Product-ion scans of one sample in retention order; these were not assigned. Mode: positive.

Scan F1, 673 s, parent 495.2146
m/z  rel_int
478.1853  217
431.1870  275
360.1184  126
359.2048  659
330.1370  361
311.0893  846
281.1112  999
269.0828  109
263.1048  537
231.0668  302
227.1387  299
215.1068  437
166.0906  213
72.0818  267

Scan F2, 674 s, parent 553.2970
m/z  rel_int
553.2983  879
535.2863  88
525.1981  181
507.1962  999
496.7667  60
496.2798  70
451.2248  80
399.2293  65
383.1812  68
327.1321  74
327.0668  764
311.0956  99
283.0710  202
229.1614  77

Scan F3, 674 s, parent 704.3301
m/z  rel_int
662.2714  461
589.6293  440
589.6083  999
565.2222  813
478.1992  489
465.6961  675
465.2151  694
187.0692  872
171.0712  526

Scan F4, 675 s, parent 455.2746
m/z  rel_int
229.1449  714
229.1109  76
228.1439  999
227.1402  876

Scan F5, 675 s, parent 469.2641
m/z  rel_int
451.2462  77
243.1361  450
228.1435  70
227.1375  999
197.1282  262
168.1745  91

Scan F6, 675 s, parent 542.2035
m/z  rel_int
524.2063  102
524.1807  70
506.1877  999
463.1242  73
450.1223  435

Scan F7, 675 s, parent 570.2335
m/z  rel_int
552.2438  61
552.2156  102
524.2019  60
506.1782  999
463.1336  114
450.1244  321
344.0676  42
327.0651  53
326.0562  145

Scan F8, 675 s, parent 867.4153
m/z  rel_int
867.4232  999
849.4199  149
792.3898  124
721.3687  73
697.3002  81
679.3061  62
624.2999  88
568.2802  450
550.2852  72
511.2583  910
511.2104  69
436.1758  96
414.2102  96
414.1937  131

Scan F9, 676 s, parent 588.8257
m/z  rel_int
570.2861  60
552.2814  123
504.2680  571
498.2433  228
497.2376  306
495.2548  69
438.2447  68
419.2261  172
418.2203  55
417.2269  60
363.1922  192
362.6910  999
362.1897  656
227.1403  217

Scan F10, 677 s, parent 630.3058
m/z  rel_int
630.3028  999
610.2695  69
416.1785  69
398.1708  96
371.2277  71
366.1786  70
341.1520  147
328.2139  64
272.1602  375
247.1169  75
246.1324  71
242.0761  90
215.1409  315
155.0832  84

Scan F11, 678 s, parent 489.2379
m/z  rel_int
489.2350  203
451.1568  77
451.1278  100
451.1097  68
450.1342  152
450.1154  123
434.9955  105
263.1424  207
263.1045  103
245.0888  81
229.1130  52
228.1419  224
227.1406  999
86.0983  48

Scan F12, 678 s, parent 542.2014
m/z  rel_int
524.1948  140
506.1860  999
463.1327  118
450.1214  409
242.0007  43

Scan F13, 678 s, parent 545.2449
m/z  rel_int
529.3214  130
528.3148  132
443.7325  140
443.2322  999
442.7325  290
372.2246  49
357.1427  62
301.1892  68
242.1130  48
177.1033  116
171.0769  81
86.0613  41

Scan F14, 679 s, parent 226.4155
m/z  rel_int
206.0986  205
185.1295  999
183.0859  193
183.0716  527
180.1276  64
180.0660  494
179.1178  509
169.0584  473
155.0762  59

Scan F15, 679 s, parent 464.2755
m/z  rel_int
360.1971  66
351.6939  292
351.1930  999
227.1395  292

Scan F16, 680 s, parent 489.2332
m/z  rel_int
463.1712  102
451.1426  167
451.1158  191
450.1291  287
434.9907  77
367.1725  91
263.1407  224
245.1520  62
244.1357  65
243.1373  98
228.1457  300
227.1383  999
213.1272  78
170.0702  67

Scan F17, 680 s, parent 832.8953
m/z  rel_int
828.3996  458
745.2786  365
670.8330  600
659.3087  356
658.3188  471
658.2872  627
654.3049  389
585.7803  999
513.2695  392
495.2590  335
485.2719  321
436.1749  430
333.1639  277
260.1235  537

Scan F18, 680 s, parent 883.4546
m/z  rel_int
883.4532  999
865.4437  112
697.3527  354
640.3369  848
622.3225  106
612.3430  135
584.3035  989
541.2654  373
527.2490  168
454.2734  111
398.2071  109
341.1834  305
313.1890  170
242.1143  157

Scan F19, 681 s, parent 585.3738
m/z  rel_int
585.3793  999
492.2245  28
491.2223  191
485.3637  29
402.2144  20
385.2740  35
359.6822  152
359.1819  471
284.1913  32
265.0869  45
246.1149  39
227.1402  152
202.1078  32

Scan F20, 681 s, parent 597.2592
m/z  rel_int
588.7485  393
587.7501  691
587.2754  945
566.3035  456
510.1892  999
502.2078  603
497.1728  406
495.1617  487
471.2131  515
450.6996  387
371.1574  452
325.0862  386
311.0966  458
227.1392  769

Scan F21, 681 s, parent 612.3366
m/z  rel_int
612.3301  66
442.2342  999
367.2000  160
339.2056  122
272.1619  130

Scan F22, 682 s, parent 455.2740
m/z  rel_int
229.1470  824
228.1441  999
227.1407  875

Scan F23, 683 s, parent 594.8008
m/z  rel_int
557.2389  294
543.2397  244
511.1890  474
510.1982  857
509.6985  614
509.1935  780
507.1923  304
503.1909  463
497.2308  200
492.7439  243
491.1919  211
311.0915  431
228.1415  257
227.1394  999

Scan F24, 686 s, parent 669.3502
m/z  rel_int
669.3509  999
651.3572  65
598.3058  64
594.3427  129
576.3451  63
576.3161  120
541.2963  278
523.2780  90
499.2590  65
467.1985  65
384.1910  139
343.2001  174
286.1747  210
268.1676  67

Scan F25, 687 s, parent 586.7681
m/z  rel_int
586.7678  63
549.2670  41
502.2136  330
501.7152  999
492.7065  44
464.1975  57
417.1855  125
416.6786  396
171.0810  49
143.1190  94

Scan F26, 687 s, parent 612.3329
m/z  rel_int
442.2330  999
367.1994  166
339.2057  122
272.1627  138

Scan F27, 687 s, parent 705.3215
m/z  rel_int
577.2615  999
446.2016  625
431.1980  49
418.2083  423
407.1917  117
375.1685  49
318.1497  128
318.1340  65
299.1398  83
290.1502  85
260.1238  957
188.1029  148
171.0754  138

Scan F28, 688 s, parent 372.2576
m/z  rel_int
372.2625  301
356.0719  999
331.0591  55
327.2014  924
326.1081  41
326.0554  834
282.0538  103
282.0240  61
268.0003  476
267.0002  252
177.1106  104
133.0836  154
89.0617  43
73.0491  56

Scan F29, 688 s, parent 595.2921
m/z  rel_int
557.7409  232
511.2188  211
511.1925  478
510.1983  837
507.1934  582
506.2014  155
503.1916  999
497.2404  430
481.7024  144
477.2161  145
369.0868  203
369.0665  145
311.0957  350
227.1385  452

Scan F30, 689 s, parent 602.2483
m/z  rel_int
551.2189  360
550.7238  208
535.1682  250
517.6871  331
509.2664  484
508.1808  169
506.1848  999
466.1705  255
465.2098  212
437.1380  181
415.2263  445
386.2487  174
227.1350  211
171.0766  178

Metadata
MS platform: TripleTOF 5600
Sample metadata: material: culture medium; treatment: 1 M NaCl (optimal); method: TripleTOF 5600+ positive, Phenyl-Hexyl nanoLC; run type: medium control
Dataset: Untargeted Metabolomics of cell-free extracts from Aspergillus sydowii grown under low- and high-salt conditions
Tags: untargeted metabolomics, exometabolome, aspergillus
